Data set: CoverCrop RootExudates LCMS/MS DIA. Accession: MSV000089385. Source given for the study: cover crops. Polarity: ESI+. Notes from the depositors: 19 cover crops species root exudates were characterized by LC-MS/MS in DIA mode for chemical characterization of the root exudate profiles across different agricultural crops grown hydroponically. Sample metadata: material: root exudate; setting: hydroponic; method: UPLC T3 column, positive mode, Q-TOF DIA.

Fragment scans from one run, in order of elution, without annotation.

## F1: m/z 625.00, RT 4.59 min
421.111 / 100
228.066 / 54
296.148 / 49
149.024 / 46
207.066 / 27
422.115 / 18
261.131 / 15
215.053 / 15
305.100 / 15
214.087 / 15
98.024 / 14
112.113 / 12
229.064 / 12
363.069 / 12
465.267 / 11
273.168 / 11
409.148 / 11
197.043 / 9

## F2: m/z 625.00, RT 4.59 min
421.111 / 100
228.066 / 54
296.148 / 45
149.024 / 45
207.066 / 26
214.087 / 21
422.115 / 18
215.054 / 18
261.132 / 17
305.100 / 14
465.268 / 14
98.024 / 13
112.112 / 13
229.060 / 13
363.070 / 12
409.148 / 12
335.111 / 10
273.094 / 9

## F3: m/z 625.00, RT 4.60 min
421.111 / 100
149.024 / 47
228.066 / 37
296.148 / 35
214.087 / 26
207.066 / 26
422.115 / 19
215.053 / 18
200.071 / 17
465.267 / 17
305.100 / 16
261.131 / 16
112.113 / 12
335.111 / 12
363.069 / 12
229.058 / 11
409.148 / 11
479.247 / 10

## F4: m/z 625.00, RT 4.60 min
421.111 / 100
149.024 / 57
200.072 / 27
207.066 / 26
214.087 / 26
296.148 / 26
305.101 / 22
465.267 / 21
422.115 / 19
228.067 / 18
215.053 / 17
261.132 / 17
363.069 / 13
335.111 / 13
112.113 / 12
186.092 / 12
409.149 / 11
479.247 / 10

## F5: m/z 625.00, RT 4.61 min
421.111 / 100
149.024 / 86
200.071 / 40
305.100 / 38
207.066 / 27
465.267 / 27
214.087 / 23
296.148 / 22
261.132 / 22
422.115 / 19
215.053 / 19
335.110 / 15
409.148 / 15
186.092 / 14
479.247 / 13
363.069 / 12
121.029 / 12
112.112 / 12

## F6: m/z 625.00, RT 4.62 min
149.024 / 100
421.111 / 73
305.100 / 47
200.071 / 47
261.132 / 26
465.268 / 22
207.066 / 22
296.148 / 19
409.147 / 18
335.111 / 16
214.087 / 16
215.053 / 15
479.247 / 13
422.115 / 13
121.029 / 12
156.081 / 11
186.092 / 9
112.112 / 9

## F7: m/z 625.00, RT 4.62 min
149.024 / 100
305.100 / 47
421.111 / 45
200.071 / 44
261.132 / 23
409.148 / 17
207.066 / 16
296.148 / 15
465.267 / 14
335.111 / 14
479.247 / 12
121.029 / 11
215.053 / 10
156.081 / 10
150.027 / 9
422.115 / 8
172.076 / 8
621.384 / 8

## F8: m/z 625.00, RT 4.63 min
149.024 / 100
200.071 / 47
305.101 / 45
421.111 / 31
261.132 / 16
207.066 / 13
409.148 / 11
335.111 / 11
296.148 / 11
479.247 / 11
465.267 / 11
121.029 / 10
156.081 / 10
150.027 / 9
172.076 / 7
201.074 / 7
215.054 / 7
306.105 / 7

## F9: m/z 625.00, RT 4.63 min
149.024 / 100
200.071 / 48
305.100 / 45
421.111 / 24
207.066 / 12
121.029 / 10
465.267 / 10
156.081 / 9
150.027 / 9
261.131 / 9
479.247 / 9
335.110 / 8
296.148 / 7
172.076 / 7
306.104 / 7
201.074 / 7
409.148 / 6
112.112 / 5

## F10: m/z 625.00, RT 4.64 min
149.024 / 100
200.071 / 46
305.100 / 44
421.111 / 25
207.066 / 12
465.267 / 12
121.029 / 11
156.081 / 9
479.247 / 7
335.111 / 7
306.104 / 7
201.074 / 6
172.076 / 6
112.112 / 5
150.027 / 5
422.114 / 5
154.065 / 4
215.053 / 4

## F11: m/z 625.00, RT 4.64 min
149.024 / 100
305.101 / 42
200.071 / 38
421.111 / 27
465.268 / 13
207.066 / 13
121.029 / 11
306.105 / 7
156.082 / 7
335.111 / 6
479.247 / 5
201.074 / 5
112.113 / 5
422.115 / 5
247.058 / 5
150.027 / 4
172.077 / 4

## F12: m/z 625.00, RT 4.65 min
149.024 / 100
305.101 / 40
200.071 / 29
421.111 / 26
207.066 / 12
121.029 / 11
465.268 / 10
306.104 / 7
150.028 / 7
422.115 / 5
247.058 / 4
201.074 / 4
156.082 / 4
335.111 / 4
479.247 / 4
